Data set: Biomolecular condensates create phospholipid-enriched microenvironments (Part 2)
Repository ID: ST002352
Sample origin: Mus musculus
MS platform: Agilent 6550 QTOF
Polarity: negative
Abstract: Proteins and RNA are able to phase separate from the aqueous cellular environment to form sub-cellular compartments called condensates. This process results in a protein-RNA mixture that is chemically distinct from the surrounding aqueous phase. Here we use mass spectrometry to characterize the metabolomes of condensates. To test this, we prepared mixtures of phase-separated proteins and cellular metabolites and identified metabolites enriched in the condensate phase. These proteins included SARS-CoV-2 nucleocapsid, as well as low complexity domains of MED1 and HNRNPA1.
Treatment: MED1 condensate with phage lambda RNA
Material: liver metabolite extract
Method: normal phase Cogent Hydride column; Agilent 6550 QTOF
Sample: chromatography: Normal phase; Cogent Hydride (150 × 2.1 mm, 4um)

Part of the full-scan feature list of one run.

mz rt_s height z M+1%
419.378 1380 7.8e3 - -
390.933 1380 7.5e3 - -
434.933 1380 6.9e3 - -
247.941 1381 3.6e4 - -
232.980 1381 3.5e4 - -
318.889 1381 2.2e4 - -
312.903 1381 2.1e4 - -
496.902 1381 1.9e4 - -
288.951 1381 1.7e4 - -
542.902 1381 1.7e4 - -
465.873 1381 1.6e4 - -
813.811 1381 1.4e4 - -
397.914 1381 1.2e4 - -
441.382 1381 1.2e4 - -
491.870 1381 1.2e4 - -
810.816 1381 1.1e4 - -
422.951 1381 1.1e4 - -
718.828 1381 9.3e3 - -
540.860 1381 8.9e3 - -
486.378 1381 8.0e3 - -
633.854 1381 7.6e3 - -
621.836 1381 7.6e3 - -
187.974 1382 2.7e4 - -
553.361 1382 1.9e4 - -
509.879 1382 1.8e4 - -
707.840 1382 1.6e4 - -
600.874 1382 1.4e4 - -
422.919 1382 1.3e4 - -
678.843 1382 7.1e3 - -
619.870 1382 7.1e3 - -
174.956 1383 3.8e4 - -
168.964 1383 3.4e4 - -
311.903 1383 2.3e4 - -
456.888 1383 1.9e4 - -
510.877 1383 1.9e4 - -
544.356 1383 1.4e4 - -
508.881 1383 1.1e4 - -
530.875 1383 1.1e4 - -
595.845 1383 1.0e4 - -
90.986 1383 1.0e4 - -
